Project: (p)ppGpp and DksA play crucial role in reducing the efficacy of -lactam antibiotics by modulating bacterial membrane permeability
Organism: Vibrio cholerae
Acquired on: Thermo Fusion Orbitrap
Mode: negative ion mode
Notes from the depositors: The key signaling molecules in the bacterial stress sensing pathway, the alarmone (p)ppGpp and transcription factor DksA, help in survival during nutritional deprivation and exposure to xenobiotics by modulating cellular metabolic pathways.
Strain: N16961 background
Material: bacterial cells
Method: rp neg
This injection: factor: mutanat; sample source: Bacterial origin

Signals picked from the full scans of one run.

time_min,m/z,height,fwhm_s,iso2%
10.19,689.0235,1.2e4,18,-
10.19,772.5139,1.1e4,14,-
10.19,300.9919,1.1e4,39,-
10.19,604.9850,7.9e3,21,-
10.22,761.4589,2.8e4,32,-
10.22,619.4348,2.7e4,34,-
10.22,735.4822,2.0e4,34,-
10.22,734.5069,1.2e4,41,-
10.22,636.9911,8.5e3,21,-
10.27,497.2522,1.0e4,7,-
10.30,323.1067,2.8e4,9,-
10.30,264.0065,2.3e4,7,-
10.33,954.6485,1.0e4,9,-
10.36,269.2123,3.4e4,7,-
10.36,70.1168,1.3e4,7,-
10.36,351.2906,1.0e4,9,-
10.36,405.2682,6.7e3,11,-
10.39,299.2592,1.3e4,7,-
10.42,382.1307,2.6e4,11,-
10.42,355.1115,2.0e4,9,-
10.42,321.1531,1.3e4,21,-
10.42,501.1154,9.9e3,7,-
10.42,218.9884,8.5e3,11,-
10.42,146.9873,5.9e3,35,-
10.42,220.9843,5.7e3,21,-
10.42,704.5240,5.4e3,14,-
10.45,986.6535,2.2e4,9,-
10.45,298.5214,1.4e4,11,-
10.45,297.2187,1.4e4,9,-
10.45,295.7943,1.3e4,11,-
10.45,785.4589,1.2e4,21,-
10.45,371.2441,7.8e3,20,-
10.45,437.0037,6.5e3,20,-
10.48,659.4664,1.1e4,25,-
10.48,131.0712,7.9e3,43,-
10.48,433.0115,7.4e3,18,-
10.48,759.5188,7.3e3,20,-
10.48,844.5117,7.0e3,25,-
10.48,432.9919,6.9e3,32,-
10.48,143.0712,6.5e3,16,-
10.48,231.0060,6.5e3,67,-
10.48,731.5432,6.4e3,11,-
10.48,787.5499,5.7e3,14,-
10.48,207.1027,5.7e3,37,-
10.48,406.9952,5.2e3,20,-
10.51,733.5031,2.5e4,52,-
10.51,267.1967,2.2e4,9,-
10.51,173.9261,9.7e3,27,-
10.51,232.9319,7.6e3,32,-
10.51,413.0050,6.9e3,20,-
10.51,224.9991,6.2e3,32,-
10.54,702.4722,2.2e4,12,-
10.54,295.2281,1.6e4,9,-
10.54,617.4191,1.4e4,16,-
10.54,418.9958,9.2e3,14,-
10.54,892.4555,8.0e3,9,-
10.54,543.0078,7.9e3,14,-
10.54,761.5343,7.8e3,28,-
10.54,723.4982,7.1e3,16,-
10.54,339.0087,6.8e3,23,-
10.54,319.0386,5.7e3,28,-
10.54,317.0231,5.7e3,14,-
10.54,301.0119,5.6e3,27,-
10.54,361.0101,5.6e3,21,-
10.54,267.0063,5.4e3,32,-
10.54,419.0129,5.4e3,18,-
10.54,426.9822,4.7e3,11,-
10.57,671.4661,3.0e4,27,-
10.57,824.4679,2.7e4,23,-
10.57,758.4860,1.4e4,39,-
10.57,746.4524,1.3e4,32,-
10.57,188.9980,9.5e3,81,-
10.57,535.0010,7.8e3,18,-
10.57,417.0169,7.3e3,9,-
10.57,502.9950,6.8e3,46,-
10.57,581.0055,6.5e3,9,-
10.57,356.9980,6.4e3,12,-
10.57,246.9813,6.2e3,11,-
10.57,257.0055,6.1e3,23,-
10.57,579.0272,6.1e3,16,-
10.57,547.0017,5.6e3,34,-
10.57,466.9960,4.8e3,16,-
10.60,784.5118,1.6e4,23,-
10.60,218.9885,1.0e4,25,-
10.60,91.0141,9.8e3,30,-
10.60,581.0229,7.6e3,35,-
10.60,265.0108,6.8e3,50,-
10.60,159.0661,6.7e3,46,-
10.60,381.2053,6.3e3,11,-
10.60,399.0093,6.2e3,12,-
10.60,375.0063,5.7e3,12,-
10.60,649.0105,5.4e3,20,-
10.60,429.0167,5.2e3,18,-
10.60,205.0293,4.8e3,25,-
10.63,255.2332,9.2e3,7,-
10.63,499.0028,8.0e3,92,-
10.66,762.4391,3.2e4,9,-
10.66,470.1980,1.2e4,11,-
10.66,283.2644,1.2e4,9,-
10.66,165.0192,1.1e4,87,-
10.69,309.7180,1.7e4,18,-
10.69,396.1464,1.5e4,14,-
10.69,90.9940,7.0e3,30,-
10.72,312.6352,2.8e4,12,-
10.72,309.7127,2.8e4,12,-
10.72,447.1436,2.2e4,14,-
10.72,183.0115,2.2e4,14,-
10.72,549.2448,1.7e4,16,-
10.72,77.9175,1.2e4,7,-
10.72,153.8684,6.1e3,11,-
10.75,314.1761,1.6e4,14,-
10.75,369.1273,1.0e4,12,-
10.75,477.3432,8.6e3,7,-
10.75,441.1269,7.4e3,9,-
10.75,431.5578,6.4e3,9,-
10.75,111.2706,5.4e3,9,-
10.75,242.9863,4.4e3,7,-
10.78,311.1001,3.4e4,12,-
10.78,311.2323,2.8e4,12,-
10.78,236.9793,5.1e3,18,-
10.81,312.6299,1.7e4,18,-
10.81,311.2394,1.4e4,16,-
10.81,321.2101,1.0e4,11,-
10.81,998.6532,7.1e3,9,-
10.84,483.2732,2.2e4,11,-
10.84,299.2596,2.1e4,11,-
10.84,218.9886,1.2e4,14,-
10.84,974.6531,9.4e3,16,-
10.84,99.0085,6.7e3,74,-
10.84,274.9925,5.0e3,11,-
10.87,751.4884,1.6e4,41,-
10.87,489.2140,1.5e4,7,-
10.87,377.0042,5.0e3,7,-
10.90,483.2632,3.2e4,9,-
10.90,674.4762,1.4e4,32,-
10.90,598.5169,8.1e3,25,-
10.90,319.0023,8.0e3,50,-
10.90,581.0057,7.4e3,41,-
10.90,246.9812,6.8e3,18,-
10.90,511.0019,6.3e3,16,-
10.90,581.5267,4.6e3,9,-
10.93,643.4347,3.6e4,42,-
10.93,464.2784,2.2e4,11,-
10.93,655.0013,7.2e3,18,-
10.93,205.0094,6.3e3,32,-
10.93,466.9964,6.2e3,9,-
10.93,210.9999,6.2e3,53,-
10.93,563.0323,6.2e3,16,-
10.93,613.0122,5.9e3,14,-
10.93,454.9941,5.5e3,32,-
10.93,447.0273,5.1e3,20,-
10.93,818.4513,4.9e3,19,-
10.93,565.0483,4.9e3,18,-
10.93,575.0146,4.6e3,18,-
10.93,584.9979,4.2e3,16,-
10.95,549.0169,9.0e3,62,-
10.95,253.0106,8.6e3,94,-
10.95,389.2101,8.5e3,28,-
10.95,481.0125,7.3e3,64,-
10.95,329.0036,6.7e3,12,-
10.95,627.0284,5.9e3,19,-
10.95,428.9984,5.6e3,21,-
10.95,178.9936,5.4e3,21,-
10.95,470.9887,5.0e3,28,-
10.95,406.9956,4.8e3,9,-
10.95,368.9792,4.6e3,12,-
10.95,607.0212,4.0e3,9,-
10.98,728.4489,2.0e4,23,-
10.98,725.4725,1.6e4,18,-
10.98,798.4524,1.1e4,25,-
10.98,354.9835,8.6e3,16,-
10.98,399.0085,6.6e3,27,-
10.98,388.9855,6.6e3,14,-
10.98,401.0417,6.4e3,18,-
10.98,615.0084,6.3e3,11,-
10.98,633.0357,6.2e3,19,-
10.98,479.0141,6.1e3,25,-
10.98,471.0076,5.4e3,12,-
10.98,631.0026,4.7e3,19,-
11.01,321.2206,2.2e4,7,-
11.01,361.1671,1.7e4,9,-
11.01,325.1105,1.7e4,14,-
11.01,91.0143,1.1e4,21,-
11.01,299.0150,5.7e3,35,-
11.01,349.0126,5.0e3,20,-
11.04,437.0038,6.0e3,14,-
11.04,236.9957,4.7e3,28,-
11.07,325.2524,2.0e4,14,-
11.07,573.3317,1.8e4,7,-
11.07,218.9882,1.0e4,11,-
11.07,325.2457,8.1e3,9,-
11.10,134.8945,3.4e4,16,-
11.10,403.3065,2.7e4,7,-
11.10,988.6694,1.8e4,12,-
11.10,136.8915,9.0e3,94,-
11.10,144.0664,6.7e3,43,-
11.10,410.2356,5.1e3,7,-
11.13,325.2580,3.0e4,14,-
11.13,323.6340,1.6e4,14,-
11.13,326.7462,1.5e4,12,-
11.13,700.4925,1.2e4,34,-
11.13,331.0024,8.2e3,48,-
11.13,341.1794,6.8e3,12,-
11.13,221.0043,6.0e3,23,-
11.16,799.4547,9.3e3,25,-
11.16,410.1623,7.7e3,11,-
11.16,397.0107,7.3e3,58,-
11.16,439.1647,6.2e3,11,-
11.19,665.4406,2.5e4,26,-
11.19,323.6291,2.4e4,14,-
11.19,326.7511,2.4e4,14,-
11.19,461.1591,2.0e4,12,-
11.19,788.4781,1.8e4,16,-
11.19,325.1178,1.8e4,11,-
11.19,758.4969,1.7e4,11,-
11.19,756.5549,1.6e4,23,-
11.19,666.0602,1.1e4,14,-
11.19,383.1428,7.2e3,9,-
11.19,579.0273,7.0e3,48,-
11.19,127.0147,6.7e3,58,-
11.19,387.1146,5.9e3,16,-
11.19,516.9930,5.6e3,11,-
11.22,369.2200,2.4e4,9,-
11.22,810.5269,1.2e4,32,-
11.22,796.5116,9.4e3,14,-
11.22,315.0074,9.3e3,101,-
11.22,235.0001,6.2e3,74,-
11.22,495.0283,6.1e3,39,-
11.22,285.0169,5.8e3,55,-
11.25,94.9948,1.4e4,103,-
11.25,190.9937,1.1e4,103,-
11.25,761.5336,6.2e3,18,-
11.25,307.0026,5.6e3,18,-
11.28,782.4960,2.3e4,16,-
11.28,146.9658,1.9e4,14,-
11.28,435.2106,1.6e4,10,-
11.28,248.9606,1.5e4,16,-
11.28,388.9856,9.8e3,35,-
11.28,274.9962,7.9e3,58,-
11.28,202.9937,7.8e3,78,-
11.28,437.0039,7.1e3,39,-
11.28,585.3293,6.9e3,10,-
11.28,194.9243,6.3e3,14,-
11.28,317.0030,6.2e3,35,-
11.28,316.9868,5.3e3,51,-
11.28,216.9930,5.3e3,23,-
11.31,173.9261,1.8e4,30,-
11.31,223.0200,1.8e4,69,-
11.31,349.2419,1.7e4,14,-
11.31,676.4566,1.4e4,10,-
11.31,332.9980,1.2e4,99,-
11.31,336.9934,1.2e4,101,-
11.31,284.9969,1.1e4,65,-
11.31,271.0012,1.0e4,99,-
11.31,256.9856,1.0e4,74,-
11.31,451.0386,1.0e4,64,-
11.31,236.9993,9.6e3,99,-
11.31,372.9907,8.3e3,32,-
11.31,420.9919,8.2e3,62,-
11.31,232.9319,8.2e3,57,-
11.31,613.0125,7.6e3,35,-
11.31,615.0452,7.1e3,30,-
11.31,319.0388,7.1e3,58,-
11.31,375.0062,6.8e3,23,-
11.31,431.0324,6.7e3,17,-
11.31,579.0079,6.6e3,39,-
11.31,483.0450,6.2e3,14,-
11.31,429.0169,6.0e3,42,-
11.31,133.0141,5.6e3,44,-
11.31,229.1082,4.9e3,14,-
11.31,625.0119,4.8e3,18,-
11.34,387.0262,1.6e4,67,-
11.34,674.4764,1.5e4,24,-
11.34,437.0229,1.5e4,92,-
11.34,320.9981,1.4e4,67,-
11.34,218.9884,1.2e4,18,-
11.34,283.0014,1.2e4,69,-
11.34,307.1952,1.1e4,9,-
11.34,365.0041,9.3e3,96,-
11.34,337.0095,8.2e3,51,-
11.34,617.4192,7.9e3,21,-
11.34,401.0420,7.7e3,26,-
11.34,449.0058,7.3e3,53,-
11.34,543.0084,7.2e3,35,-
11.34,406.9958,6.6e3,28,-
11.34,427.0207,6.5e3,9,-
11.34,298.9962,6.2e3,25,-
11.34,413.0052,5.8e3,26,-
11.34,463.0020,5.7e3,21,-
11.34,178.9936,5.7e3,19,-
11.34,521.0054,5.6e3,24,-
11.34,427.0012,5.5e3,16,-
11.34,590.9892,5.3e3,9,-
11.37,305.0232,1.6e4,65,-
11.37,368.9996,1.4e4,96,-
11.37,251.0927,1.3e4,58,-
11.37,91.0141,1.1e4,25,-
11.37,383.0149,1.0e4,69,-
11.37,238.9949,9.0e3,71,-
11.37,334.9936,9.0e3,28,-
11.37,206.9887,8.5e3,106,-
11.37,581.0232,8.0e3,30,-
11.37,704.4875,7.9e3,7,-
11.37,515.0144,7.6e3,85,-
11.37,533.0050,7.5e3,69,-
11.37,533.0418,7.5e3,48,-
11.37,633.0358,7.2e3,28,-
11.37,525.0176,7.0e3,32,-
11.37,90.0276,6.7e3,71,-
11.37,92.9955,6.7e3,53,-
11.37,597.0179,6.5e3,60,-
11.37,159.0662,6.1e3,35,-
11.37,454.9942,5.5e3,23,-
11.37,145.0081,5.1e3,30,-
11.37,519.0083,4.9e3,17,-
11.39,162.9987,1.4e4,113,-
11.39,386.9901,9.8e3,72,-
11.39,418.9961,8.7e3,76,-
11.39,382.9948,8.3e3,88,-
11.39,317.0232,8.2e3,53,-
11.39,389.0052,7.7e3,76,-
11.39,426.9826,7.6e3,14,-
11.39,583.0019,7.4e3,60,-
11.39,529.0109,7.2e3,39,-
11.39,631.0205,6.8e3,14,-
11.39,497.0045,6.6e3,16,-
11.39,545.0246,6.6e3,35,-
11.39,683.0331,6.4e3,32,-
11.39,392.9976,6.3e3,33,-
11.39,354.2191,6.2e3,28,-
11.39,400.9856,6.2e3,25,-
11.39,346.9942,5.9e3,21,-
11.39,518.9895,5.8e3,28,-
11.39,557.0242,5.6e3,26,-
11.39,493.0109,5.6e3,24,-
11.42,758.4858,3.1e4,35,-
11.42,306.9987,1.1e4,67,-
11.42,419.0325,1.0e4,90,-
11.42,417.0168,1.0e4,62,-
11.42,789.4211,9.3e3,27,-
11.42,288.9919,8.7e3,76,-
11.42,651.0266,7.8e3,56,-
11.42,497.0240,7.7e3,39,-
11.42,565.0113,7.4e3,74,-
11.42,463.0219,6.6e3,30,-
11.42,432.9918,6.5e3,21,-
11.42,72.9929,6.5e3,46,-
11.42,255.0063,6.5e3,46,-
11.42,615.0084,6.2e3,41,-
11.42,561.0368,5.2e3,16,-
11.42,503.0147,5.0e3,14,-
11.45,777.5959,7.7e3,41,-
11.45,269.0020,7.6e3,72,-
11.45,267.0063,6.6e3,42,-
11.45,415.0210,6.3e3,83,-
11.45,508.9857,6.2e3,21,-
11.48,449.3123,3.2e4,7,-
11.48,351.2906,3.1e4,7,-
11.48,551.2604,1.6e4,7,-
11.48,250.9950,1.3e4,113,-
11.48,339.1237,1.0e4,14,-
11.48,339.2779,8.5e3,16,-
11.48,645.0186,8.3e3,33,-
11.48,688.2682,8.2e3,12,-
11.48,142.9924,7.6e3,83,-
11.48,342.9999,7.5e3,67,-
11.48,466.9958,5.5e3,25,-
11.51,443.2477,2.7e4,9,-
11.51,692.5038,1.6e4,26,-
11.51,489.2531,1.2e4,7,-
11.51,289.0081,1.2e4,60,-
11.51,465.0180,9.4e3,69,-
11.51,415.0012,7.5e3,60,-
11.51,267.0100,7.5e3,58,-
11.51,265.0107,6.0e3,25,-
11.54,449.0231,8.5e3,79,-
11.54,367.0199,8.2e3,72,-
11.54,433.0115,8.0e3,67,-
11.54,445.0115,5.7e3,51,-
11.57,788.4179,1.6e4,33,-
11.57,337.0294,1.6e4,96,-
11.57,662.4669,1.5e4,14,-
11.57,262.9923,1.2e4,76,-
11.57,186.9988,8.0e3,62,-
11.57,399.0094,6.4e3,26,-
11.57,759.4891,5.1e3,16,-
11.60,373.0105,3.3e4,97,-
11.60,353.2157,2.7e4,44,-
11.60,245.0017,1.6e4,48,-
11.60,240.9906,1.1e4,48,-
11.60,224.9957,1.1e4,74,-
11.60,257.0055,8.5e3,49,-
11.60,174.9987,7.9e3,76,-
11.60,525.0178,7.6e3,10,-
11.60,399.0263,7.4e3,28,-
11.60,547.0208,6.6e3,18,-
11.60,439.0014,6.5e3,18,-
11.60,371.0149,6.3e3,26,-
11.60,483.0450,5.3e3,16,-
11.60,559.0209,4.9e3,14,-
